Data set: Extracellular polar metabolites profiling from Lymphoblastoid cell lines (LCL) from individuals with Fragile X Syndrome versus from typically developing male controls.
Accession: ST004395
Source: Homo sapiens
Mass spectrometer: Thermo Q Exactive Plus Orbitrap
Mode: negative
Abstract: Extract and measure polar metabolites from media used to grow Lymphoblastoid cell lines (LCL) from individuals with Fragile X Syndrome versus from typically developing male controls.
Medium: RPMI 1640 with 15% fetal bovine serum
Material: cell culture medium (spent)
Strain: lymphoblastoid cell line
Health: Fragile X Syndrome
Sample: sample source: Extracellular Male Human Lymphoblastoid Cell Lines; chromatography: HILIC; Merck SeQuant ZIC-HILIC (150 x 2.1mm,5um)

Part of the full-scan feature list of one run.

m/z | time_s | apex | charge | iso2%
255.100 | 906 | 5.6e4 | 1 | -
137.046 | 906 | 5.6e4 | - | -
211.073 | 906 | 5.5e4 | - | -
170.046 | 906 | 5.4e4 | - | -
169.051 | 906 | 5.0e4 | - | -
143.035 | 906 | 4.7e4 | - | -
134.035 | 914 | 3.5e5 | - | -
135.030 | 914 | 7.0e4 | - | -
199.073 | 914 | 5.5e4 | - | -
117.020 | 914 | 5.4e4 | - | -
207.088 | 914 | 5.3e4 | - | -
204.088 | 914 | 5.0e4 | - | -
196.062 | 915 | 7.2e4 | - | -
203.093 | 915 | 6.9e4 | - | -
147.030 | 915 | 6.4e4 | - | -
165.077 | 915 | 5.3e4 | - | -
169.051 | 915 | 5.1e4 | - | -
143.107 | 918 | 3.3e5 | - | -
80.964 | 922 | 4.3e5 | - | -
82.028 | 922 | 3.2e5 | - | -
81.044 | 922 | 2.3e5 | - | -
89.013 | 922 | 6.6e4 | - | -
146.054 | 922 | 5.7e4 | - | -
140.964 | 922 | 5.4e4 | - | -
151.061 | 922 | 5.4e4 | - | -
74.023 | 924 | 1.9e5 | - | -
135.066 | 924 | 5.6e4 | - | -
169.051 | 924 | 5.3e4 | - | -
80.964 | 937 | 4.5e5 | - | -
91.029 | 937 | 4.1e5 | 1 | -
89.013 | 937 | 6.5e4 | - | -
121.028 | 938 | 3.5e5 | - | -
143.107 | 938 | 3.4e5 | - | -
117.020 | 938 | 7.5e4 | - | -
177.041 | 938 | 4.7e4 | - | -
81.044 | 940 | 2.2e5 | - | -
74.023 | 940 | 1.9e5 | - | -
176.057 | 940 | 4.7e4 | - | -
80.964 | 944 | 4.3e5 | - | -
164.071 | 946 | 4.8e4 | - | -
